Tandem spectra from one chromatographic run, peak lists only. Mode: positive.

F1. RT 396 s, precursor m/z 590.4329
data <- data.frame(mz = c(57.071, 74.097, 251.046, 307.109, 363.172, 419.234),
  intensity = c(13, 100, 6, 10, 21, 8))

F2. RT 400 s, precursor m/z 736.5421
data <- data.frame(mz = c(57.071, 74.097, 383.138, 439.203, 495.265, 551.330, 607.392),
  intensity = c(16, 100, 5, 8, 12, 6, 5))

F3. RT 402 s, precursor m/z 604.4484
data <- data.frame(mz = c(57.070, 74.097, 251.046, 307.108, 363.171, 419.233),
  intensity = c(10, 100, 6, 10, 13, 5))

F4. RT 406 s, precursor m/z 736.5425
data <- data.frame(mz = c(57.071, 74.097, 345.161, 439.202, 495.265, 551.328, 607.391, 663.453),
  intensity = c(18, 100, 5, 9, 20, 35, 20, 15))

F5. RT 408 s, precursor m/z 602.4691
data <- data.frame(mz = c(57.071, 74.097, 92.958, 109.052, 305.129, 316.359, 361.192, 417.256, 473.316, 529.374, 560.778),
  intensity = c(11, 100, 6, 5, 9, 7, 21, 54, 21, 8, 6))

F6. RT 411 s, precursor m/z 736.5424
data <- data.frame(mz = c(57.071, 74.097, 345.161, 439.203, 495.265, 551.328, 607.391, 663.453),
  intensity = c(17, 100, 6, 9, 22, 45, 29, 23))

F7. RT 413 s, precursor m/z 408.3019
data <- data.frame(mz = c(57.071, 94.078, 135.116, 260.046, 281.154, 288.165, 295.167, 303.310, 309.221, 337.216, 351.232, 352.238, 365.283, 393.278, 408.302),
  intensity = c(23, 12, 11, 5, 11, 5, 5, 6, 10, 97, 22, 18, 13, 42, 100))

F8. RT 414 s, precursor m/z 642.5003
data <- data.frame(mz = c(57.071, 74.097, 199.987, 217.873, 218.878, 218.904, 220.217, 244.218, 303.326, 340.771, 345.160, 401.222, 404.688, 457.287, 508.586, 513.349, 569.410),
  intensity = c(18, 100, 4, 5, 9, 21, 5, 4, 7, 5, 7, 23, 4, 35, 5, 59, 17))

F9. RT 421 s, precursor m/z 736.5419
data <- data.frame(mz = c(57.070, 74.097, 219.055, 383.139, 439.202, 495.265, 551.327, 607.391, 663.454),
  intensity = c(16, 100, 5, 5, 9, 15, 22, 12, 9))

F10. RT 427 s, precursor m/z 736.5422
data <- data.frame(mz = c(57.071, 74.097, 383.139, 439.202, 495.266, 551.327, 607.393, 663.447),
  intensity = c(14, 100, 5, 8, 13, 15, 6, 4))

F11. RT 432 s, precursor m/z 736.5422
data <- data.frame(mz = c(57.071, 74.097, 327.077, 383.140, 439.202, 495.266, 551.328, 607.388),
  intensity = c(14, 100, 4, 6, 10, 14, 13, 8))

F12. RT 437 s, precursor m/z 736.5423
data <- data.frame(mz = c(57.071, 74.097, 327.077, 383.141, 439.203, 495.265, 551.327, 607.386, 663.449),
  intensity = c(17, 100, 5, 6, 10, 20, 17, 10, 4))

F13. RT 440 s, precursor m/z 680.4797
data <- data.frame(mz = c(57.071, 74.097, 224.999, 383.137, 384.928, 644.115),
  intensity = c(14, 100, 11, 7, 7, 6))

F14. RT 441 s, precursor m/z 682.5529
data <- data.frame(mz = c(57.071, 74.097, 159.021, 215.083),
  intensity = c(16, 100, 12, 14))

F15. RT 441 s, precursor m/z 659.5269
data <- data.frame(mz = c(57.070, 74.097, 306.124, 362.187, 418.250, 474.312, 530.375, 586.437),
  intensity = c(15, 50, 16, 33, 47, 100, 41, 20))

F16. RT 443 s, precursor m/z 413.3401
data <- data.frame(mz = c(53.965, 57.071, 63.919, 74.097, 93.012, 158.059, 225.016, 333.201),
  intensity = c(6, 7, 4, 100, 6, 5, 10, 5))

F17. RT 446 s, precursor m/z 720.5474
data <- data.frame(mz = c(57.070, 74.097, 303.316, 423.208, 479.270, 535.333, 591.396, 647.459),
  intensity = c(9, 46, 4, 15, 38, 100, 45, 24))

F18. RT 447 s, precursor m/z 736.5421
data <- data.frame(mz = c(57.070, 74.097, 383.139, 439.201, 495.264, 551.328, 607.386, 663.452),
  intensity = c(16, 100, 5, 10, 11, 10, 6, 5))

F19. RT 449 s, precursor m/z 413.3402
data <- data.frame(mz = c(52.943, 57.070, 74.097, 108.947, 272.864, 303.319, 373.709),
  intensity = c(5, 9, 100, 5, 5, 11, 6))

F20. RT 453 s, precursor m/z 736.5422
data <- data.frame(mz = c(57.071, 74.097, 383.139, 439.202, 495.269, 551.325, 607.384, 663.452),
  intensity = c(18, 100, 8, 7, 12, 8, 8, 6))

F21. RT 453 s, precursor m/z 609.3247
data <- data.frame(mz = c(55.055, 66.020, 105.932, 205.839, 225.003, 267.711, 407.443, 422.430, 423.438, 441.215, 497.277, 609.322),
  intensity = c(7, 7, 7, 6, 13, 7, 7, 10, 22, 8, 60, 100))

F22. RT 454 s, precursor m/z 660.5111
data <- data.frame(mz = c(57.070, 74.097, 251.047, 307.109, 363.171, 419.234),
  intensity = c(13, 100, 14, 14, 25, 7))

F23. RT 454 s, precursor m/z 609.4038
data <- data.frame(mz = c(138.035, 197.169, 225.009, 423.438, 441.217, 497.278, 609.408),
  intensity = c(4, 4, 7, 8, 29, 100, 13))

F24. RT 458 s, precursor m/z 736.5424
data <- data.frame(mz = c(57.070, 74.097, 327.076, 383.139, 439.204, 495.265, 551.329, 607.387),
  intensity = c(15, 100, 5, 7, 12, 18, 15, 8))

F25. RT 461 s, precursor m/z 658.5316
data <- data.frame(mz = c(57.070, 74.097, 361.192, 417.254, 473.316, 529.379, 585.440),
  intensity = c(15, 100, 17, 30, 62, 25, 9))

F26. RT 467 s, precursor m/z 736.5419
data <- data.frame(mz = c(57.070, 74.097, 327.076, 383.139, 439.200, 441.731, 495.263, 551.321, 607.390),
  intensity = c(16, 100, 6, 8, 8, 4, 14, 12, 7))

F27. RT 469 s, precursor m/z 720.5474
data <- data.frame(mz = c(57.070, 74.097, 385.227, 423.208, 479.270, 535.333, 591.395, 647.458),
  intensity = c(17, 96, 9, 16, 37, 100, 39, 11))

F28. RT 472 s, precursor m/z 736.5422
data <- data.frame(mz = c(57.070, 74.097, 327.079, 383.139, 439.202, 495.261, 551.326, 607.386),
  intensity = c(13, 100, 6, 6, 11, 12, 10, 6))

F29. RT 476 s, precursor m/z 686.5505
data <- data.frame(mz = c(57.071, 74.097, 277.085, 333.148, 389.210, 445.271),
  intensity = c(33, 100, 6, 10, 13, 9))

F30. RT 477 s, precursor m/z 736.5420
data <- data.frame(mz = c(57.071, 74.097, 303.315, 383.138, 439.202, 495.262, 551.328, 607.387, 663.451),
  intensity = c(16, 100, 4, 8, 11, 9, 9, 9, 4))

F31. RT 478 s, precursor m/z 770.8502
data <- data.frame(mz = c(90.977, 158.964, 159.992, 224.987, 226.926, 226.951, 294.938, 362.925),
  intensity = c(65, 61, 4, 6, 4, 100, 5, 8))

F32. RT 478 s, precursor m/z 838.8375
data <- data.frame(mz = c(90.977, 158.964, 226.951, 294.938, 303.324, 362.926, 430.913),
  intensity = c(44, 52, 100, 5, 6, 17, 5))

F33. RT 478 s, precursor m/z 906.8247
data <- data.frame(mz = c(90.977, 158.964, 223.229, 226.951, 294.940, 362.927, 430.911, 808.689),
  intensity = c(52, 58, 6, 100, 7, 22, 5, 4))

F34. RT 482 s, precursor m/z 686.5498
data <- data.frame(mz = c(57.070, 74.097, 149.096, 277.085, 333.148, 389.209, 445.274),
  intensity = c(33, 100, 5, 4, 9, 14, 9))

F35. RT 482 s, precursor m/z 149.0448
data <- data.frame(mz = c(60.992, 69.879, 73.047, 75.027, 91.058, 93.037, 100.985, 108.055, 121.028, 121.039, 149.044),
  intensity = c(22, 21, 27, 35, 100, 58, 21, 24, 48, 24, 54))

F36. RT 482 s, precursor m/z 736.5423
data <- data.frame(mz = c(57.070, 74.097, 90.977, 439.202, 495.267, 551.325, 607.385),
  intensity = c(14, 100, 4, 6, 12, 6, 6))

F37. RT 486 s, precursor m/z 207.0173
data <- data.frame(mz = c(115.964, 116.972, 133.974, 165.113, 184.001),
  intensity = c(100, 7, 50, 5, 14))

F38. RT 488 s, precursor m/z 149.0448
data <- data.frame(mz = c(72.040, 72.938, 73.047, 75.027, 79.969, 91.058, 93.037, 120.866, 121.028, 133.014, 149.045),
  intensity = c(14, 12, 47, 20, 12, 100, 45, 13, 50, 18, 40))

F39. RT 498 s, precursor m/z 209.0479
data <- data.frame(mz = c(50.034, 117.960, 135.970, 185.928, 203.938),
  intensity = c(10, 22, 11, 27, 100))

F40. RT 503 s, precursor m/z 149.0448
data <- data.frame(mz = c(65.039, 73.047, 75.027, 91.058, 93.037, 107.906, 115.970, 121.029, 121.039, 131.975, 143.928, 149.045),
  intensity = c(17, 53, 24, 100, 51, 13, 20, 48, 16, 17, 12, 53))

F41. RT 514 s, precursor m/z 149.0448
data <- data.frame(mz = c(65.039, 73.047, 75.027, 91.058, 93.037, 107.906, 113.964, 115.970, 116.966, 121.029, 134.150, 138.986, 149.045),
  intensity = c(14, 38, 25, 100, 42, 14, 14, 25, 18, 37, 10, 12, 42))

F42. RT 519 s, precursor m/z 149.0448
data <- data.frame(mz = c(73.047, 75.027, 91.058, 93.037, 107.907, 115.970, 116.966, 121.028, 121.038, 139.115, 141.967, 149.044),
  intensity = c(37, 17, 100, 46, 10, 19, 9, 34, 8, 9, 10, 43))

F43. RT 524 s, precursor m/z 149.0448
data <- data.frame(mz = c(65.039, 73.047, 75.026, 91.058, 93.037, 115.970, 121.028, 143.927, 149.045),
  intensity = c(12, 49, 22, 100, 44, 24, 34, 17, 49))

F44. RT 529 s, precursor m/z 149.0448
data <- data.frame(mz = c(66.945, 73.047, 75.027, 91.058, 93.037, 107.906, 115.970, 116.965, 121.029, 125.916, 143.927, 149.044),
  intensity = c(8, 44, 24, 100, 43, 11, 21, 12, 33, 11, 19, 57))

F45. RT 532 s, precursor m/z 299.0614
data <- data.frame(mz = c(50.057, 84.967, 91.057, 221.059, 221.091, 268.995, 283.028, 285.029, 299.061),
  intensity = c(5, 6, 8, 6, 10, 10, 19, 40, 100))

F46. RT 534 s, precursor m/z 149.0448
data <- data.frame(mz = c(73.047, 75.026, 91.058, 93.037, 93.054, 94.949, 104.002, 107.906, 115.970, 116.966, 121.028, 143.927, 149.045),
  intensity = c(41, 31, 100, 56, 12, 9, 8, 15, 29, 12, 35, 14, 58))

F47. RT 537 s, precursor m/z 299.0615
data <- data.frame(mz = c(59.957, 64.057, 73.047, 91.058, 105.134, 158.200, 221.075, 221.102, 283.028, 285.028, 293.360, 299.062),
  intensity = c(4, 5, 6, 10, 5, 6, 11, 7, 15, 40, 6, 100))

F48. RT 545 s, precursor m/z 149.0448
data <- data.frame(mz = c(54.892, 62.943, 65.039, 73.047, 75.027, 91.058, 93.037, 115.970, 121.028, 121.038, 149.045),
  intensity = c(8, 9, 9, 27, 29, 100, 64, 16, 37, 9, 52))

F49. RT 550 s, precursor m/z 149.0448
data <- data.frame(mz = c(73.047, 75.027, 91.058, 93.037, 115.970, 116.967, 121.028, 131.032, 143.134, 149.045),
  intensity = c(42, 24, 100, 46, 19, 11, 27, 10, 9, 48))

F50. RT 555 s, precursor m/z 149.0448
data <- data.frame(mz = c(65.039, 73.047, 75.027, 79.949, 91.058, 93.037, 107.906, 115.970, 116.966, 121.028, 138.986, 149.045),
  intensity = c(9, 40, 25, 9, 100, 45, 8, 15, 15, 22, 8, 60))

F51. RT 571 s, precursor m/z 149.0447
data <- data.frame(mz = c(65.039, 73.047, 75.027, 91.058, 93.037, 107.906, 115.970, 121.028, 149.045),
  intensity = c(8, 30, 23, 100, 43, 8, 13, 24, 53))

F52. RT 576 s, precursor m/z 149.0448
data <- data.frame(mz = c(73.047, 75.027, 91.058, 93.037, 115.970, 119.943, 121.029, 121.038, 149.045),
  intensity = c(48, 30, 100, 42, 25, 8, 43, 9, 69))

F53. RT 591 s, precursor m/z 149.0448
data <- data.frame(mz = c(50.079, 54.041, 65.039, 73.047, 75.026, 78.939, 91.058, 93.037, 115.970, 121.029, 121.038, 133.013, 149.044),
  intensity = c(8, 7, 7, 35, 24, 6, 100, 50, 12, 29, 6, 9, 61))

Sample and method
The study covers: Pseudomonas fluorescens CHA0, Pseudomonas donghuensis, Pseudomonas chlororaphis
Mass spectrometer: Q Exactive HF
Preparation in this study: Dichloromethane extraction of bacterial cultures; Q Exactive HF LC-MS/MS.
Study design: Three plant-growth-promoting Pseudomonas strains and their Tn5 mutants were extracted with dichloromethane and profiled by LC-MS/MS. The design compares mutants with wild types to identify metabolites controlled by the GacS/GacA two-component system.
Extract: dichloromethane
Dataset: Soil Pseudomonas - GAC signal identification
